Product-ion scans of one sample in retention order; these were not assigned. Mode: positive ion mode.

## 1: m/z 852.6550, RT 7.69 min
m/z	848.655	759.529	758.525	757.525	589.477	502.314	459.225	442.221	441.222	436.203	424.920	419.240	391.287	373.258	339.291	286.122	275.195	245.199	245.170	233.208	221.118	217.183	176.161	173.118	143.125	143.106	136.078	101.060
RelativeIntensity	51.3	23.9	27.4	38.1	18.6	18.6	18.6	29.2	100.0	17.7	21.2	61.9	19.5	23.9	39.8	21.2	20.4	18.6	21.2	16.8	18.6	17.7	16.8	72.6	18.6	28.3	16.8	36.3

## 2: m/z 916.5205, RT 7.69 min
m/z	913.561	789.989	677.971	577.308	565.969	563.961	545.952	453.950	449.958	442.217	441.230	413.947	377.199	365.141	341.932	321.928	320.917	319.935	299.927	256.967	250.909	247.929	237.972	178.096	177.091	175.985	111.044	105.033
RelativeIntensity	21.4	90.5	100.0	24.6	73.8	23.8	27.8	54.8	24.6	24.6	31.0	35.7	52.4	28.6	35.7	37.3	21.4	54.8	23.8	38.1	28.6	43.7	19.8	35.7	88.9	19.8	22.2	66.7

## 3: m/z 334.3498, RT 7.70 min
m/z	317.305	270.862	252.096	193.194	150.063	149.059	140.988	123.118	107.070	105.034
RelativeIntensity	11.8	19.1	18.2	20.9	42.7	100.0	19.1	20.0	17.3	41.8

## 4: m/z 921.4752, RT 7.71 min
m/z	790.998	789.990	678.985	677.977	657.971	655.980	566.954	565.963	563.966	545.959	453.945	451.957	433.942	431.945	411.944	342.921	341.938	339.941	321.928	319.934	256.966	250.914	249.930	247.933	238.958	229.923	227.930	105.037
RelativeIntensity	20.9	99.3	19.9	100.0	24.4	15.1	15.9	67.2	20.9	16.1	30.2	18.9	43.3	14.6	12.8	17.4	19.4	16.4	54.2	24.4	15.6	17.6	13.4	35.5	16.1	17.4	16.4	13.1

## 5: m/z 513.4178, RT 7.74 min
m/z	510.433	508.859	507.851	507.356	506.382	505.872	505.381	504.871	480.984	393.255	392.747	386.311	384.744	360.661	359.348	340.227	326.707	320.178	313.279	295.697	269.284	257.217	231.121	231.100	177.094	147.084	146.020	133.084
RelativeIntensity	31.9	23.4	39.4	93.6	22.3	27.7	100.0	75.6	22.3	24.5	38.3	47.9	25.5	24.5	24.5	23.4	24.5	24.5	26.6	23.4	23.4	21.3	23.4	25.5	64.9	26.6	21.3	22.3

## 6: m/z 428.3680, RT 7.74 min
m/z	426.461	411.355	407.376	343.214	331.312	318.299	317.314	312.294	273.039	216.185	205.194	151.099	123.081
RelativeIntensity	29.6	100.0	43.2	50.0	43.2	50.0	47.8	45.5	43.2	50.0	61.4	45.5	47.8

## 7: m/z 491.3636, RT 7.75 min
m/z	489.351	439.361	419.324	373.716	366.765	362.726	362.220	313.310	294.182	271.265	265.156	254.140	228.989	217.195	213.165	203.183	199.170	199.131	196.118	188.105	183.137	183.043	181.085	179.097	177.108	153.161	133.084	111.083
RelativeIntensity	86.8	94.7	55.3	81.6	63.1	63.1	57.9	60.5	57.9	52.6	55.3	55.3	55.3	52.6	52.6	60.5	60.5	52.6	73.7	76.3	100.0	52.6	55.3	52.6	73.7	52.6	71.1	57.9

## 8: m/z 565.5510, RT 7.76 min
m/z	556.382	547.504	547.420	531.498	530.495	529.502	523.414	359.314	327.221	309.279	301.275	284.264	283.263	267.256	266.254	265.253	247.241	213.183	199.163	191.176	186.158	185.155	181.161	137.129	135.117	121.103	111.116	95.083
RelativeIntensity	8.1	16.8	15.0	10.8	16.8	21.0	9.3	9.6	9.9	8.4	7.5	16.5	65.5	10.2	40.6	100.0	25.2	13.8	7.2	8.7	8.1	7.2	6.9	7.2	14.4	19.2	13.2	6.9

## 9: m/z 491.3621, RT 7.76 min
m/z	489.351	485.838	485.337	484.377	475.349	459.282	441.325	439.269	409.148	370.736	362.724	362.224	333.178	322.230	295.815	291.155	269.286	243.153	217.129	215.175	188.100	185.134	177.112	166.087	158.104	134.101	133.089	117.092
RelativeIntensity	100.0	52.5	98.3	37.7	37.7	60.7	37.7	42.6	42.6	39.3	36.1	96.7	36.1	37.7	42.6	37.7	41.0	44.3	37.7	42.6	36.1	41.0	59.0	34.4	36.1	39.3	67.2	45.9

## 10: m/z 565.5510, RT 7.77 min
m/z	563.369	548.515	547.521	529.496	310.293	309.284	284.263	283.264	266.257	265.253	263.233	251.130	247.244	241.218	213.185	171.188	171.138	157.120	154.105	151.147	149.126	135.117	125.096	123.045	121.102	109.104	101.058	97.103
RelativeIntensity	10.5	7.6	7.1	10.8	8.4	7.6	12.6	51.7	17.8	100.0	9.2	7.1	25.2	9.7	13.6	7.3	8.1	9.4	7.9	6.3	6.6	9.4	15.0	7.1	10.0	6.6	7.6	6.3

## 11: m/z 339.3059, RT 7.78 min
m/z	337.105	336.999	285.225	241.206	189.011	163.077	155.071	138.981	132.979	105.030
RelativeIntensity	100.0	4.6	4.4	5.2	4.2	4.4	5.2	4.8	4.0	5.0

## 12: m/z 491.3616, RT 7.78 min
m/z	489.342	489.306	485.840	485.333	450.393	410.166	391.349	362.219	319.182	261.215	232.119	225.248	223.124	221.133	219.142	177.111	173.129	166.095	157.083	144.071	143.080	135.113	129.083	127.107	124.091	121.100	119.084	102.066
RelativeIntensity	58.3	75.0	83.3	68.7	50.0	50.0	45.8	50.0	45.8	45.8	45.8	79.2	45.8	100.0	52.1	47.9	50.0	66.6	47.9	45.8	43.7	45.8	43.7	43.7	52.1	87.5	77.1	50.0

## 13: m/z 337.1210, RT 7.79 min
m/z	335.134	321.314	319.289	301.301	295.269	195.078	154.125	112.042	111.118
RelativeIntensity	100.0	92.3	84.6	80.8	65.4	100.0	100.0	88.5	73.1

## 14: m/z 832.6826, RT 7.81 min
m/z	830.566	823.363	815.605	743.431	595.426	519.281	490.294	481.324	465.322	441.271	380.787	365.138	357.331	355.237	329.213	313.312	309.192	268.163	261.707	225.268	204.156	188.140	183.119	177.109	174.164	173.153	162.134	133.083
RelativeIntensity	27.6	32.8	100.0	32.8	32.8	32.8	34.5	32.8	27.6	39.7	32.8	36.2	32.8	32.8	37.9	39.7	32.8	32.8	43.1	39.7	43.1	43.1	43.1	34.5	37.9	36.2	34.5	25.9

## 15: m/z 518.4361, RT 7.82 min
m/z	518.438	516.851	500.262	496.361	485.380	484.371	483.367	481.347	456.205	381.299	381.194	314.277	313.273	245.140	244.133	243.120	231.121	228.130	227.127	221.142	209.080	177.092	175.144	173.074	146.073	115.051	105.032	97.101
RelativeIntensity	6.1	6.1	6.4	7.6	12.2	33.8	100.0	10.7	6.4	6.1	6.1	7.3	51.2	41.8	7.0	6.7	6.1	7.3	62.8	7.0	7.3	18.6	7.9	7.0	6.1	6.1	6.7	7.9

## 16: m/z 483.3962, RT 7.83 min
m/z	481.364	480.387	464.386	463.382	451.339	445.373	445.181	443.260	436.366	435.369	321.838	305.817	285.299	281.797	276.103	276.076	242.158	240.151	233.114	227.115	214.878	195.123	195.103	177.114	149.021	143.108	141.108	112.084
RelativeIntensity	100.0	15.0	11.6	11.0	12.1	18.5	11.0	14.4	26.0	43.9	11.6	11.6	12.7	12.1	15.0	11.6	15.0	12.7	13.9	11.6	11.0	19.1	12.7	13.3	11.0	12.7	12.1	13.3

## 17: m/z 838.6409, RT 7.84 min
m/z	836.079	835.641	834.645	817.615	719.498	640.309	551.282	529.270	523.349	485.262	482.218	475.241	415.470	397.267	397.117	365.134	301.225	298.745	267.158	263.117	233.175	231.073	201.133	191.138	175.134	173.153	160.125
RelativeIntensity	33.3	84.5	77.8	75.6	44.5	44.5	44.5	60.0	60.0	64.4	42.2	53.4	57.8	42.2	46.7	46.7	51.1	44.5	40.0	53.4	42.2	66.7	51.1	46.7	55.6	100.0	42.2

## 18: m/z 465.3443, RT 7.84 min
m/z	463.342	463.271	427.288	421.353	397.287	384.315	383.314	350.192	320.687	315.289	313.275	288.208	258.251	235.195	233.172	231.187	224.077	223.066	215.020	214.150	210.133	185.137	178.122	174.148	173.151	173.111	144.118	115.112
RelativeIntensity	38.6	25.0	22.7	46.6	22.7	28.4	100.0	25.0	25.0	22.7	22.7	21.6	22.7	28.4	21.6	30.7	26.1	20.5	22.7	25.0	22.7	23.9	30.7	21.6	20.5	23.9	26.1	21.6

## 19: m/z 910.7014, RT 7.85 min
m/z	908.703	907.706	906.691	793.554	563.510	563.373	553.450	550.358	499.191	487.309	485.248	474.327	464.323	417.852	383.326	381.202	366.137	337.244	275.221	261.179	231.192	196.023	177.131	177.089	174.159	173.150	163.113	116.081
RelativeIntensity	30.1	91.5	100.0	22.9	22.9	30.1	22.9	25.3	24.1	24.1	31.3	24.1	25.3	25.3	28.9	22.9	24.1	25.3	24.1	26.5	42.2	24.1	22.9	30.1	22.9	63.8	24.1	25.3

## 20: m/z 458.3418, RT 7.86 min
m/z	456.373	455.378	455.275	455.195	425.330	404.336	378.358	371.241	363.336	362.332	361.331	360.144	353.280	313.280	265.156	231.054	215.128	173.156	163.149	155.106	151.095	143.111	142.118	133.088	117.092	115.114	109.103	89.062
RelativeIntensity	6.7	6.3	4.2	7.4	7.0	4.4	9.7	3.7	4.4	16.7	100.0	4.0	3.7	9.3	4.0	7.4	4.2	5.6	4.0	4.2	26.9	3.9	3.9	7.2	4.2	6.5	4.0	4.0

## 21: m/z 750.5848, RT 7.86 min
m/z	747.604	747.485	746.594	743.560	607.359	463.366	443.852	405.321	372.238	357.778	356.812	329.234	299.247	290.233	289.228	270.214	269.718	261.205	243.183	241.203	231.198	192.154	191.105	183.135	177.112	175.122	173.155	155.111
RelativeIntensity	82.3	45.2	100.0	35.5	42.0	40.3	37.1	61.3	40.3	37.1	40.3	40.3	35.5	62.9	35.5	37.1	64.5	33.9	38.7	69.4	80.6	35.5	40.3	42.0	33.9	33.9	96.8	37.1

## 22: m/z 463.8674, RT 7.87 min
m/z	461.365	455.826	455.325	453.356	446.343	443.441	427.310	386.330	384.316	383.312	362.324	359.258	330.824	313.260	310.918	301.222	272.198	272.034	245.159	243.180	223.121	214.156	209.127	207.098	174.140	173.155	147.808	115.104
RelativeIntensity	5.2	7.8	26.2	5.2	5.4	4.5	4.5	5.2	39.2	100.0	4.7	5.2	4.5	5.4	4.5	4.5	4.3	4.7	4.9	5.4	5.2	5.6	4.5	4.5	4.9	8.7	5.6	5.6

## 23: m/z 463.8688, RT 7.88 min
m/z	461.365	455.824	455.326	454.847	452.907	452.852	385.322	384.316	383.314	364.724	362.335	357.278	347.276	340.707	316.924	301.715	272.198	243.178	231.198	214.156	210.119	186.122	185.135	173.153	165.158	117.090	115.111	97.103
RelativeIntensity	4.3	5.9	14.3	2.6	2.3	4.6	2.5	21.6	100.0	2.2	4.9	2.2	2.8	2.0	2.3	2.1	7.2	6.7	3.4	4.4	2.2	2.1	2.0	8.0	2.0	5.7	5.9	2.4

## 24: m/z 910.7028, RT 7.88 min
m/z	908.716	908.676	908.658	907.703	906.704	889.667	795.548	708.512	621.418	487.331	486.248	485.255	461.140	458.316	455.258	425.310	379.364	378.354	315.217	311.279	299.247	290.240	237.138	234.053	232.199	173.156	152.098	133.087
RelativeIntensity	21.4	18.8	26.5	33.3	100.0	18.8	23.1	17.1	17.1	18.8	24.8	43.6	17.1	25.6	19.7	17.1	16.2	19.7	16.2	21.4	16.2	17.1	16.2	16.2	19.7	20.5	21.4	17.1

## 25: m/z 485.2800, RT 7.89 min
m/z	483.381	474.877	467.317	466.260	465.295	453.335	452.337	451.331	405.358	403.289	353.231	351.708	351.190	339.284	326.229	323.238	279.237	247.162	232.124	215.163	195.121	192.926	177.109	166.090	146.097	142.939	141.115	133.085
RelativeIntensity	100.0	46.3	28.4	31.3	31.3	22.4	20.9	23.9	19.4	31.3	29.8	29.8	58.2	65.7	28.4	41.8	29.8	28.4	34.3	31.3	23.9	31.3	80.6	31.3	44.8	32.8	31.3	38.8

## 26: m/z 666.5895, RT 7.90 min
m/z	664.499	663.488	651.532	650.521	649.525	505.401	485.247	446.831	434.365	433.357	422.355	413.256	361.292	327.067	323.166	290.242	289.237	218.183	217.181	211.204	157.086	146.125	145.123	139.115	127.113	123.083	116.079	112.089
RelativeIntensity	3.4	6.2	2.6	7.3	13.4	3.4	2.6	2.2	2.2	2.5	2.4	2.2	13.5	2.1	2.2	3.3	29.0	4.9	24.1	2.2	2.6	11.1	100.0	2.3	2.6	2.3	2.5	2.9

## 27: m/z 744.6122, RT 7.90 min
m/z	728.555	727.561	661.486	503.298	501.197	447.303	415.328	366.819	366.290	357.333	347.280	327.759	301.218	298.740	291.213	232.193	214.154	185.135	176.140	174.155	173.155	165.133	157.118	145.120	136.039	133.090	115.113	109.101
RelativeIntensity	48.1	27.9	54.4	38.0	25.3	27.9	30.4	25.3	26.6	30.4	27.9	25.3	35.5	29.1	25.3	25.3	32.9	29.1	26.6	48.1	100.0	27.9	27.9	26.6	26.6	32.9	55.7	26.6

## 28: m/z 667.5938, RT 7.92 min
m/z	665.509	665.459	665.399	664.489	663.497	650.530	649.519	576.029	543.404	519.331	434.358	393.808	362.306	361.291	290.242	289.237	279.087	243.112	223.148	218.187	217.181	205.115	176.138	146.124	145.122	133.087	108.088
RelativeIntensity	5.4	8.5	8.2	16.0	8.5	8.5	19.0	8.5	6.5	6.5	4.8	8.2	8.5	18.0	18.0	27.2	6.5	6.8	7.1	11.2	23.5	7.5	7.1	17.0	100.0	7.5	7.1

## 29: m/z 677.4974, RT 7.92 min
m/z	675.527	675.431	669.491	657.447	629.918	623.333	593.471	571.320	533.338	457.369	423.348	366.152	365.139	337.107	262.199	209.054	207.995	191.108
RelativeIntensity	68.2	43.2	43.2	45.5	50.0	47.7	43.2	43.2	54.5	43.2	43.2	34.1	100.0	72.7	56.8	50.0	45.5	45.5

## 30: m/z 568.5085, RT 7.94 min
m/z	553.455	552.454	551.452	507.421	485.259	358.335	357.334	328.206	327.202	314.318	313.308	299.249	291.199	283.174	271.196	270.283	265.162	258.254	225.268	178.117	177.112	175.139	155.024	141.117	133.086	117.092	100.117	97.101
RelativeIntensity	16.6	35.6	100.0	4.9	5.2	4.7	16.7	3.5	26.9	6.2	14.2	4.9	4.1	5.1	3.4	3.9	3.7	3.7	3.4	7.1	11.7	3.5	3.7	7.1	15.0	4.7	4.4	4.2

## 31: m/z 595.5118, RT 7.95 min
m/z	578.511	552.452	551.449	507.423	372.225	371.226	358.336	357.336	327.198	314.308	313.306	283.171	275.178	269.283	265.164	233.084	226.263	221.138	205.154	178.114	177.111	175.104	173.116	169.191	155.180	134.091	133.085	117.089
RelativeIntensity	9.7	10.2	22.9	9.7	25.0	55.9	10.2	30.9	13.6	14.4	58.5	13.1	9.7	12.7	19.9	9.3	25.8	42.0	10.2	17.8	82.6	10.2	9.3	11.0	14.8	11.0	100.0	17.0

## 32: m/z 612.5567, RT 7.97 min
m/z	610.457	610.405	597.483	596.481	595.476	580.053	551.452	529.295	507.426	396.819	372.234	371.227	357.333	314.311	313.310	309.190	269.279	265.162	225.258	221.136	177.112	161.117	159.100	155.074	133.086	131.070	125.131	97.101
RelativeIntensity	2.2	2.6	8.3	34.2	100.0	2.2	6.6	2.3	4.0	2.6	4.9	9.6	9.8	5.4	18.9	6.2	2.3	9.0	5.8	5.0	15.6	4.8	3.5	2.1	21.6	4.8	2.0	2.0

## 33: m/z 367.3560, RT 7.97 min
m/z	365.234	365.137	345.228	326.286	257.217	255.215	245.218	244.108	243.102	241.193	215.178	205.195	173.141	170.111	166.169	161.131	159.116	147.119	145.097	144.118	143.082	133.101	131.085	130.079	123.117	119.082	105.072	103.053
RelativeIntensity	5.0	100.0	4.3	4.6	5.0	4.6	5.4	7.6	3.9	4.1	5.0	3.9	5.9	5.2	4.1	5.2	3.5	5.0	5.0	4.6	4.6	4.3	4.3	4.6	5.0	4.6	5.4	4.8

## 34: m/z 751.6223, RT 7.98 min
m/z	749.513	749.394	744.564	743.568	743.061	737.485	734.550	714.584	604.750	598.445	529.405	515.256	405.284	375.282	365.139	255.160	234.181	233.175	232.192	176.137	175.127	173.151	159.138	157.121	128.959	117.091	116.117	115.109
RelativeIntensity	57.2	53.1	42.8	38.8	75.5	59.2	40.8	40.8	44.9	46.9	55.1	42.8	55.1	44.9	100.0	40.8	46.9	46.9	46.9	40.8	49.0	83.7	38.8	42.8	51.0	85.7	42.8	44.9

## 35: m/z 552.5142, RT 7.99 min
m/z	550.927	519.974	509.426	508.422	507.423	479.793	471.366	463.399	427.334	357.336	356.065	329.208	327.199	314.309	313.309	283.175	280.997	264.266	240.157	237.126	221.138	196.126	177.110	175.133	134.089	133.085	130.999	117.092
RelativeIntensity	14.8	16.8	25.5	32.2	84.6	14.1	14.8	24.2	30.2	19.5	14.8	14.1	41.0	14.8	43.0	36.3	16.8	14.1	16.1	14.1	30.9	14.1	100.0	15.4	14.1	85.3	15.4	18.8

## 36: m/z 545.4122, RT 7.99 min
m/z	512.462	479.330	451.418	449.383	397.727	380.267	336.273	311.247	295.264	293.695	264.176	245.149	206.995	188.020	165.079	123.940	112.088
RelativeIntensity	40.4	29.8	59.6	100.0	40.4	55.3	53.2	42.5	40.4	40.4	53.2	42.5	40.4	51.1	40.4	44.7	44.7

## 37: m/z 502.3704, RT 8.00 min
m/z	500.402	500.373	442.060	441.187	424.322	423.344	422.387	407.355	406.359	405.357	365.141	356.215	299.289	249.222	229.155	196.115	195.123	191.102	151.108	145.099	134.093	133.087	124.989	111.083	91.051
RelativeIntensity	4.7	5.9	4.5	3.8	4.9	4.7	11.3	7.8	35.8	100.0	4.7	4.9	5.6	4.7	5.2	4.7	28.7	4.7	4.7	4.2	5.9	4.5	4.7	5.2	5.6

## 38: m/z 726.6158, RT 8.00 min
m/z	723.472	711.554	710.556	709.542	690.523	628.904	485.340	472.427	441.287	383.354	365.136	339.341	337.098	304.310	251.166	238.254	221.168	206.143	177.111	173.155	133.091	131.074	125.134	111.110	95.085
RelativeIntensity	42.2	84.5	66.7	100.0	42.2	42.2	42.2	42.2	46.7	64.5	42.2	35.6	42.2	44.5	57.8	51.1	46.7	46.7	80.0	28.9	53.3	57.8	42.2	42.2	53.3

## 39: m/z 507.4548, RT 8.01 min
m/z	505.348	467.805	465.400	464.404	463.400	449.771	429.346	428.342	427.339	420.381	407.364	405.359	357.332	314.314	313.311	283.174	269.282	239.148	225.260	221.137	195.121	177.111	156.182	155.178	135.105	134.085	133.086	117.089
RelativeIntensity	2.3	2.1	3.9	4.9	20.3	2.0	2.1	25.0	100.0	2.1	3.9	2.1	5.0	3.3	6.8	12.0	3.3	5.0	2.3	7.9	2.6	13.1	1.9	3.2	1.9	2.3	13.4	2.8

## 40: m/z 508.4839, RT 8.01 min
m/z	467.807	464.406	463.401	447.787	429.341	428.342	427.339	417.327	414.983	407.352	407.171	405.384	393.866	357.344	313.311	310.816	283.173	240.148	239.147	221.137	196.132	195.121	177.111	139.079	133.084	105.038	97.103	89.058
RelativeIntensity	1.9	9.7	18.1	1.8	4.4	32.7	100.0	1.8	2.4	2.3	2.4	2.4	1.9	3.3	7.5	1.9	12.5	2.2	3.4	3.5	2.4	2.4	6.4	2.2	9.8	1.8	1.8	2.2

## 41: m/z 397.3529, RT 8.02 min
m/z	395.371	387.097	382.412	361.315	303.243	296.262	195.114	177.102	128.968	113.097
RelativeIntensity	64.3	67.9	100.0	75.0	75.0	78.6	75.0	67.9	78.6	96.4

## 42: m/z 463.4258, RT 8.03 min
m/z	421.378	420.378	419.371	357.335	314.313	313.310	293.027	269.288	240.153	239.219	239.148	225.257	221.141	196.130	195.123	183.210	178.113	177.111	169.196	151.096	142.166	141.163	139.148	134.090	133.085	125.131	97.103	91.967
RelativeIntensity	7.5	32.8	100.0	9.2	14.1	22.0	6.9	15.7	17.7	7.5	98.7	9.2	18.4	6.9	40.7	6.9	8.2	37.1	6.9	13.1	7.2	7.9	6.9	14.4	95.1	8.2	7.5	7.5

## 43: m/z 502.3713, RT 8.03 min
m/z	499.258	485.336	483.363	469.365	427.351	423.380	422.382	420.383	408.356	407.366	406.361	405.357	403.669	369.787	343.319	317.154	300.233	299.296	299.233	196.119	195.122	191.108	188.105	181.023	177.114	155.180	151.100	139.150
RelativeIntensity	2.0	2.0	2.0	2.1	1.6	2.8	9.0	2.0	2.5	3.1	26.4	100.0	2.0	2.1	2.0	2.1	1.6	3.0	1.8	1.6	12.3	2.0	2.7	2.1	4.7	2.3	2.2	2.1

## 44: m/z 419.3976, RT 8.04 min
m/z	417.179	416.433	405.350	376.356	375.345	337.102	314.310	313.310	269.286	225.258	197.129	196.124	195.122	178.115	177.112	169.193	155.180	153.165	151.095	141.166	134.088	133.086	127.148	125.135	117.090	111.115	107.068	89.059
RelativeIntensity	3.0	2.9	3.3	4.3	6.5	2.8	3.7	6.1	2.8	14.0	2.5	8.4	100.0	4.2	26.3	5.7	4.1	3.6	8.3	3.3	3.1	72.8	3.7	3.4	4.0	4.6	3.8	2.4

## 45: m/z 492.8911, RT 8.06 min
m/z	491.391	490.886	490.385	485.350	484.853	484.349	483.871	482.877	482.368	481.870	475.372	473.358	387.258	353.304	289.233	272.197	269.720	269.178	243.173	233.171	231.195	214.152	174.155	173.151	117.091	116.117	115.113	105.075
RelativeIntensity	14.1	13.7	35.9	21.8	45.4	100.0	11.4	27.1	65.7	61.8	13.4	16.8	14.1	15.7	13.7	21.4	16.8	10.7	19.5	11.8	15.7	37.8	16.8	67.5	14.1	15.3	33.2	10.3

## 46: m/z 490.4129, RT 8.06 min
m/z	485.349	484.849	484.349	482.874	482.476	482.377	481.872	454.365	453.357	405.352	371.241	353.298	327.762	315.270	313.271	301.221	298.745	272.195	269.718	251.188	244.188	243.174	233.176	231.195	214.153	175.145	173.153	117.091
RelativeIntensity	10.6	34.4	48.0	15.5	8.5	48.6	100.0	9.1	10.0	8.8	9.4	14.0	9.7	9.7	10.6	13.1	14.0	26.8	14.0	11.2	8.8	8.2	14.9	21.6	14.3	8.2	20.7	9.4

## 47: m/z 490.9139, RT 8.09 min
m/z	485.351	484.850	484.348	482.869	482.370	481.871	463.374	453.357	426.314	347.283	327.760	301.217	299.245	298.742	289.237	272.703	272.199	270.224	269.720	251.183	243.176	231.195	215.163	215.132	214.157	212.178	173.152	115.112
RelativeIntensity	21.9	59.8	53.0	24.5	56.1	100.0	12.5	11.4	13.1	16.2	11.1	12.2	12.2	19.9	17.1	13.1	11.7	17.1	13.1	10.8	20.8	26.5	15.7	12.8	18.2	12.5	80.1	48.7

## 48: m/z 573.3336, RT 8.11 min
m/z	571.394	571.214	540.496	527.993	519.000	509.411	498.987	495.439	494.438	493.355	454.376	449.389	432.284	432.251	401.256	345.084	315.160	277.207	275.145	266.115	243.152	243.075	239.151	235.131	167.049	160.947	142.952	133.103
RelativeIntensity	30.0	23.7	23.7	25.0	25.0	23.7	31.3	40.0	100.0	22.5	23.7	30.0	23.7	23.7	28.7	28.7	23.7	25.0	33.8	28.7	25.0	26.3	26.3	27.5	28.7	30.0	28.7	26.3

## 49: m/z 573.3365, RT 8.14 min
m/z	571.397	551.366	540.996	536.980	535.259	525.419	501.241	495.444	494.441	494.397	493.413	490.342	470.379	470.347	453.286	449.386	395.375	353.227	300.287	299.258	293.175	265.111	209.160	179.076	143.932	142.942	119.088
RelativeIntensity	17.1	29.3	23.2	24.4	28.0	24.4	24.4	39.0	100.0	19.5	22.0	26.8	31.7	23.2	23.2	46.4	24.4	29.3	24.4	35.4	20.7	23.2	25.6	25.6	26.8	37.8	24.4

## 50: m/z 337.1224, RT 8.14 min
m/z	261.109	155.106
RelativeIntensity	100.0	95.0

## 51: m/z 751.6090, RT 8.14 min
m/z	749.408	743.555	743.068	676.500	674.185	656.998	561.397	495.387	488.325	487.311	471.370	349.264	338.106	331.236	327.766	291.216	231.199	187.144	177.086	175.136	174.154	173.154	166.128	117.093	115.112
RelativeIntensity	54.9	46.4	30.5	25.6	24.4	26.8	24.4	26.8	26.8	26.8	25.6	24.4	43.9	28.1	54.9	42.7	26.8	29.3	25.6	40.2	36.6	46.4	30.5	50.0	100.0

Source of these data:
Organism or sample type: Homo sapiens
Acquired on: maXis
Sample: material: skin swab
Data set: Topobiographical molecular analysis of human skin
